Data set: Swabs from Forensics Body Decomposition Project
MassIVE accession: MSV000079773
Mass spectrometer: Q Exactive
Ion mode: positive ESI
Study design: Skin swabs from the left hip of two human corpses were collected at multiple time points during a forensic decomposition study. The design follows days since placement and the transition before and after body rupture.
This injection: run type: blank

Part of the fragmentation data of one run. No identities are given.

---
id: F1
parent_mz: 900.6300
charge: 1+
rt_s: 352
mzs: [91.059,147.120,197.012,198.993,213.010,214.985,217.201,229.001,230.005,233.000,240.986,247.016,254.963,255.002,256.981,267.089,268.982,281.110,283.090,297.106,299.082,307.214,325.077,339.097,409.173,423.192,433.298,434.299,435.306,493.273,495.288,509.307,510.303,577.410,579.373,580.386]
intensities: [9,19,10,5,12,19,5,48,8,7,7,12,14,7,6,10,7,12,7,8,5,4,11,8,11,6,100,35,7,8,7,9,5,8,14,9]

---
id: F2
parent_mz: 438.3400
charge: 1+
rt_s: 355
mzs: [81.071,83.087,85.102,89.060,95.087,97.102,98.985,109.103,121.102,133.086,134.091,151.098,177.114,239.149,240.156,243.237,393.323,394.330,438.343]
intensities: [9,8,25,100,11,11,4,10,5,62,3,5,9,32,4,4,32,14,5]

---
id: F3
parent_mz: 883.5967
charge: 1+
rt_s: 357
mzs: [91.058,105.074,147.120,171.015,197.014,198.994,213.007,214.986,217.200,229.001,232.999,240.987,247.011,248.994,254.963,255.000,255.963,256.982,267.089,268.983,272.977,281.105,283.088,299.085,307.216,325.077,409.178,423.197,433.298,434.300,435.305,493.274,495.291,509.305,579.383,580.388]
intensities: [17,5,29,4,8,8,17,26,8,63,9,12,15,4,22,13,5,9,14,10,9,14,8,10,8,17,11,8,100,31,8,9,10,10,11,8]

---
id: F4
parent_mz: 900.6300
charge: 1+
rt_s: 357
mzs: [91.058,133.106,147.120,197.012,198.994,213.010,214.985,217.202,229.001,230.006,233.000,240.987,247.012,254.962,255.003,256.982,267.090,268.982,281.105,283.085,297.101,299.084,307.215,325.076,339.093,409.172,410.181,423.195,433.298,434.300,435.298,493.271,495.288,509.306,579.375,580.387]
intensities: [9,4,21,7,5,13,17,5,53,6,9,8,17,15,8,5,14,7,12,8,7,6,4,13,8,8,6,6,100,32,8,6,5,8,12,6]

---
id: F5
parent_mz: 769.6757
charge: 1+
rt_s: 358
mzs: [197.012,198.991,210.994,213.006,214.010,214.986,215.989,229.001,230.001,230.983,231.001,231.019,232.996,234.000,247.012,248.016,248.995,267.094,281.110,435.285,447.356,449.301,769.674]
intensities: [18,15,3,34,4,44,6,100,17,7,5,4,23,4,33,6,9,4,4,4,5,3,62]

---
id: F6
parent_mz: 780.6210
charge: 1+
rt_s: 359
mzs: [197.012,198.991,213.006,214.986,229.001,230.005,230.984,232.996,240.984,247.012,248.015,248.994,254.963,255.003,256.981,267.090,268.982,270.998,274.992,281.105,282.111,283.084,297.100,299.084,325.077,339.099,409.176,433.297,434.301,601.394,601.486,602.488,603.488,677.496,747.580,748.579]
intensities: [17,9,29,31,97,16,5,13,14,30,5,5,17,6,5,17,7,5,5,18,5,12,10,7,11,5,5,58,24,4,100,58,16,5,8,6]

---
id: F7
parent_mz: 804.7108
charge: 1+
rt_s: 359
mzs: [197.012,198.991,213.006,214.010,214.986,215.986,229.001,230.001,230.980,231.001,231.020,232.996,234.000,247.012,248.017,248.995,267.094,281.110,283.089,769.674,770.676,771.675]
intensities: [15,13,36,6,39,7,100,17,8,4,5,24,4,33,5,9,6,5,4,84,74,20]

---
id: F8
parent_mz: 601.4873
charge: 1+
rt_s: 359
mzs: [81.071,83.087,89.061,95.087,97.103,130.161,197.015,198.991,213.006,214.986,215.989,229.001,230.001,230.984,232.996,247.012,248.017,248.995,267.094,281.105,283.090,297.105,299.082,447.354,601.485]
intensities: [6,5,7,8,5,5,18,10,33,37,5,100,19,8,23,31,5,7,10,14,7,9,4,4,72]

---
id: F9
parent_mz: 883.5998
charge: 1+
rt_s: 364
mzs: [91.058,147.120,197.014,198.992,213.010,214.986,217.200,229.001,230.005,233.000,240.988,247.012,254.963,254.999,255.966,267.089,268.983,270.998,274.994,281.106,283.089,297.105,299.085,325.084,339.098,409.172,410.180,423.193,425.211,433.298,434.300,435.309,447.351,493.274,495.291,579.377]
intensities: [13,27,10,5,17,20,7,58,7,10,13,19,27,14,7,13,11,7,7,14,10,10,7,17,10,14,7,7,7,100,34,7,6,7,8,12]

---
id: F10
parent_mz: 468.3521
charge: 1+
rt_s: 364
mzs: [81.071,83.087,85.103,87.045,89.060,95.087,97.102,99.118,109.102,111.045,111.118,117.092,121.103,125.098,133.086,134.090,177.114,194.006,229.196,229.218,230.249,273.245,283.180,407.397,423.339,424.338,468.358]
intensities: [14,22,37,4,100,15,8,5,7,4,4,6,6,4,54,4,19,4,3,7,4,4,22,5,26,12,17]

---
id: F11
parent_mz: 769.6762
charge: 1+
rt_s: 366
mzs: [197.012,198.994,213.006,214.009,214.986,215.989,217.004,229.001,230.002,230.984,232.996,247.016,248.015,248.992,281.109,447.355,769.673]
intensities: [14,12,33,3,46,9,3,100,16,10,25,35,4,5,3,3,73]

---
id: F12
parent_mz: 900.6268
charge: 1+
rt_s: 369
mzs: [91.058,105.075,147.122,197.014,213.006,214.985,217.199,229.001,230.006,233.000,240.983,247.012,254.962,254.999,267.089,268.983,281.105,283.084,297.100,299.079,307.217,325.076,339.098,409.171,433.298,434.300,435.298,447.356,493.262,495.291,509.295,510.308,577.406,579.375,580.376,705.474]
intensities: [10,4,16,8,16,14,7,45,7,5,9,12,12,7,12,6,10,9,8,7,5,14,6,7,100,38,7,4,7,5,10,4,5,15,8,4]

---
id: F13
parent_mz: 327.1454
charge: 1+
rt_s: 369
mzs: [95.087,106.067,123.093,124.077,133.077,151.087,152.090,314.084]
intensities: [3,8,8,5,4,100,9,4]

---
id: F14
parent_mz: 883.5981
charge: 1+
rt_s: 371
mzs: [91.058,93.038,147.122,197.015,198.994,213.006,214.989,217.201,228.980,229.001,230.005,230.983,233.000,240.984,247.012,254.963,254.999,256.982,267.090,268.979,270.996,281.106,283.089,297.105,299.085,325.077,326.083,339.099,409.172,423.193,433.298,434.300,447.357,493.274,495.287,579.376]
intensities: [15,5,24,11,8,21,22,9,6,72,8,5,9,16,19,29,14,10,14,12,6,16,9,8,8,18,6,9,14,6,100,43,7,7,6,13]

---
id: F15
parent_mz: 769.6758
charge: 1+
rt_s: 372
mzs: [197.011,198.991,213.010,214.010,214.985,215.987,229.001,230.005,230.984,232.997,233.999,247.012,248.992,267.093,447.357,769.674]
intensities: [20,17,33,8,44,5,100,18,7,21,4,28,5,4,3,63]

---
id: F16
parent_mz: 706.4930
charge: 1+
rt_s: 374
mzs: [95.087,116.064,135.103,178.909,327.081,378.261,383.148,384.151,439.204,440.215,470.488,495.266,496.269,551.328,552.342,607.391,608.406,646.822,663.456,664.466,665.467]
intensities: [5,3,3,4,7,4,19,4,42,17,4,100,37,47,19,44,18,4,36,15,4]

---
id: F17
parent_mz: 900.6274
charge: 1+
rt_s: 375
mzs: [91.058,105.074,147.120,197.012,213.006,214.986,217.202,229.001,230.002,232.997,240.983,247.012,254.963,255.003,256.982,267.089,268.978,281.105,283.090,297.101,299.085,307.217,325.077,339.092,409.172,411.193,423.196,433.298,434.300,435.299,493.273,495.289,509.297,577.408,579.373,580.389]
intensities: [9,5,18,8,14,15,5,48,7,7,9,14,7,9,5,12,6,11,7,9,5,5,16,9,9,4,5,100,34,6,6,5,8,5,14,6]

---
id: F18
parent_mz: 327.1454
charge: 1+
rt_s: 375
mzs: [81.071,95.087,106.067,123.093,124.077,133.078,151.087,152.090,314.084]
intensities: [3,3,7,4,6,4,100,11,4]

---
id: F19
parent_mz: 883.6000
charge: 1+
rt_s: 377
mzs: [91.058,147.122,197.014,213.010,214.989,217.202,229.001,230.005,232.997,240.987,247.013,254.963,254.998,256.983,267.094,268.983,274.993,281.105,283.090,297.106,299.085,307.217,325.077,326.082,339.099,409.171,411.194,423.196,425.208,433.298,434.300,493.274,495.289,509.298,579.374,580.388]
intensities: [16,21,10,14,18,7,59,11,11,11,13,24,12,7,12,8,7,12,7,8,7,8,19,5,8,14,6,6,5,100,35,6,8,10,12,7]

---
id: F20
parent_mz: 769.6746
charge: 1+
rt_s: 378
mzs: [197.015,198.014,198.991,213.007,214.986,215.989,217.004,229.001,230.002,230.983,232.996,247.012,248.995,447.353,769.675]
intensities: [12,6,14,32,43,10,3,100,21,5,24,30,8,3,64]

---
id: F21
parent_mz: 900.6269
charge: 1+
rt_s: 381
mzs: [91.058,147.120,197.012,198.994,213.007,214.989,217.202,229.001,230.002,232.996,240.983,247.012,254.963,254.999,256.983,267.090,268.982,281.105,283.084,297.102,299.080,307.213,325.077,339.093,409.171,423.195,433.298,434.300,435.306,447.355,493.274,495.287,509.296,577.396,579.376,580.389]
intensities: [9,17,9,5,15,15,6,51,9,8,9,13,15,8,5,11,6,9,7,6,6,7,14,8,10,5,100,36,6,5,6,5,12,6,14,5]

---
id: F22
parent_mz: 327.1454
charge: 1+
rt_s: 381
mzs: [81.071,106.067,123.092,124.077,133.078,151.087,152.092,177.068,314.084]
intensities: [4,8,7,6,4,100,12,4,5]

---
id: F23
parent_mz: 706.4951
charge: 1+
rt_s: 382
mzs: [95.087,315.965,327.080,342.693,383.140,439.203,440.215,495.266,496.268,551.330,552.340,607.393,608.403,663.467,664.469]
intensities: [4,4,11,3,28,50,18,100,34,41,16,34,13,18,19]

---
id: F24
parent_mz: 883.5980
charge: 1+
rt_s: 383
mzs: [91.058,147.122,171.016,197.015,198.994,213.006,214.986,229.001,230.005,232.997,240.984,247.012,254.963,255.003,256.982,267.090,268.979,270.999,274.993,281.106,283.090,297.105,299.085,307.215,325.077,339.099,409.170,423.194,433.298,434.300,435.305,493.274,495.287,509.307,579.383,580.388]
intensities: [19,27,7,15,8,24,29,75,10,14,15,25,27,16,9,17,12,8,8,15,12,8,8,6,27,11,15,7,100,33,8,7,6,7,10,6]

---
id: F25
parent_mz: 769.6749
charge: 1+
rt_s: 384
mzs: [197.012,198.991,213.006,214.008,214.986,215.989,229.001,230.002,230.984,232.996,247.012,248.016,248.995,769.676]
intensities: [15,15,32,3,41,8,100,14,6,25,33,8,10,52]

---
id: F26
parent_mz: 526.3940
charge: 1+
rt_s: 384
mzs: [81.071,83.087,85.103,89.060,95.087,97.103,109.103,111.119,117.092,133.086,155.181,177.115,287.261,327.206,328.209,419.481,481.381]
intensities: [17,9,28,100,16,15,7,3,6,48,5,21,5,17,6,5,17]

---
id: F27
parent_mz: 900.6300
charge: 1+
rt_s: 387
mzs: [91.058,105.074,147.122,197.014,213.007,214.986,217.199,229.001,230.001,233.000,240.988,247.011,254.962,254.999,256.983,267.094,268.982,281.106,283.084,297.100,299.085,307.212,325.076,339.093,409.171,423.195,433.298,434.300,435.297,447.356,493.265,495.288,509.295,577.406,579.375,580.377]
intensities: [12,4,20,8,17,14,7,46,6,6,8,12,15,9,4,11,5,13,8,9,6,7,12,8,10,4,100,36,8,5,6,6,11,6,13,6]

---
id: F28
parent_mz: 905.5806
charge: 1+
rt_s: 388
mzs: [87.892,169.940,217.937,229.002,286.216,353.328,433.305,435.306,582.969,905.581]
intensities: [3,3,4,8,4,4,7,6,4,100]

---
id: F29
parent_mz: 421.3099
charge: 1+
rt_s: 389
mzs: [83.087,89.061,95.087,309.184,310.195,365.205,365.247,366.251,377.225,421.310]
intensities: [1,1,1,5,1,1,16,6,1,100]

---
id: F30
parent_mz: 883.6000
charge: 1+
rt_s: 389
mzs: [91.058,105.074,133.106,147.120,197.014,198.994,213.007,214.989,217.201,229.001,230.005,233.000,240.984,247.012,254.967,254.998,255.968,256.982,267.090,268.978,281.105,283.089,297.106,307.216,325.077,326.082,339.098,409.171,423.195,433.298,434.300,435.306,447.354,493.277,509.306,579.376]
intensities: [17,7,7,30,10,7,27,25,9,69,10,8,16,20,25,13,7,10,17,12,16,9,10,8,20,6,9,12,7,100,30,10,7,8,10,14]

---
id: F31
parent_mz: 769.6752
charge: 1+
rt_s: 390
mzs: [197.015,198.994,213.006,214.009,214.986,215.989,229.001,230.005,230.984,232.996,247.011,248.016,248.995,267.094,435.283,769.673]
intensities: [17,12,31,3,41,7,100,14,8,21,27,7,6,3,4,61]

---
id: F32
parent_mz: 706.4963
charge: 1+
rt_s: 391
mzs: [89.061,109.102,175.101,327.082,383.143,384.147,439.203,440.210,495.265,496.269,551.328,552.343,607.392,608.391,663.454,664.454]
intensities: [4,4,3,6,24,4,48,19,100,33,46,17,47,24,31,18]

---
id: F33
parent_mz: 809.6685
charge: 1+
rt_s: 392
mzs: [87.045,87.871,99.031,102.893,144.909,147.027,213.008,229.005,300.372,769.677,770.693,809.666]
intensities: [4,3,4,3,4,4,5,19,4,11,6,100]

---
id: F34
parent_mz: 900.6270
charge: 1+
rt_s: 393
mzs: [91.059,133.104,147.120,197.012,198.994,213.006,214.986,217.201,229.001,230.002,231.217,233.000,240.983,247.012,254.967,254.999,256.982,267.090,268.983,281.106,283.084,297.101,299.084,325.077,339.100,409.171,423.194,433.298,434.300,493.262,495.290,509.296,510.308,577.392,579.375,580.388]
intensities: [10,7,17,8,6,19,20,5,53,9,5,8,9,16,15,11,5,12,6,15,10,9,6,16,6,10,6,100,37,7,5,10,5,7,15,5]

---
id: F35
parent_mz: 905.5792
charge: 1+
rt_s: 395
mzs: [133.873,229.005,357.287,433.303,501.656,560.279,905.580]
intensities: [2,11,3,3,2,2,100]

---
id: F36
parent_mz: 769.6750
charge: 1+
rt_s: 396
mzs: [197.011,198.991,213.006,214.986,215.988,229.001,230.005,230.984,232.997,233.999,247.012,248.994,281.108,435.284,769.674]
intensities: [16,13,31,33,4,100,17,7,21,6,33,6,3,3,66]

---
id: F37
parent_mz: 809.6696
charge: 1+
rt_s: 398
mzs: [95.087,98.858,98.902,115.077,117.092,183.897,229.005,769.693,809.665]
intensities: [3,3,2,2,2,2,4,4,100]

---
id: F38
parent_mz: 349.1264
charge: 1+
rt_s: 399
mzs: [85.103,89.060,93.071,95.087,107.072,131.087,133.086,134.894,151.097,161.083,173.071,179.094,305.273,328.041,333.266,349.127]
intensities: [12,37,2,3,3,2,13,2,33,3,19,8,11,2,2,100]

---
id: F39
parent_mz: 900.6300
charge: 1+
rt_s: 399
mzs: [91.058,105.074,147.120,197.012,198.994,213.010,214.986,217.200,229.001,230.001,231.217,233.000,240.987,247.012,254.963,255.003,256.982,267.089,268.982,270.998,281.105,283.084,297.105,299.085,325.077,339.100,409.171,410.181,423.193,433.298,434.300,435.306,493.274,509.296,579.375,580.386]
intensities: [13,3,20,11,6,17,23,5,58,12,3,7,6,13,13,8,6,15,8,5,13,9,8,7,18,8,10,5,6,100,37,9,6,10,14,8]

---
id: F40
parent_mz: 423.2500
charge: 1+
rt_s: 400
mzs: [81.071,83.087,85.103,89.060,95.087,97.102,109.102,116.973,121.030,133.086,157.018,158.997,167.038,173.011,174.990,177.008,177.115,181.054,185.192,187.029,189.008,191.005,191.023,195.125,203.024,229.219,239.153,359.209,360.216,361.210,377.223,377.270,378.234,379.222,379.305,380.315]
intensities: [4,10,29,100,4,4,4,5,3,57,4,4,3,16,22,12,13,5,5,5,20,4,5,5,10,4,41,32,4,10,17,3,4,5,35,7]
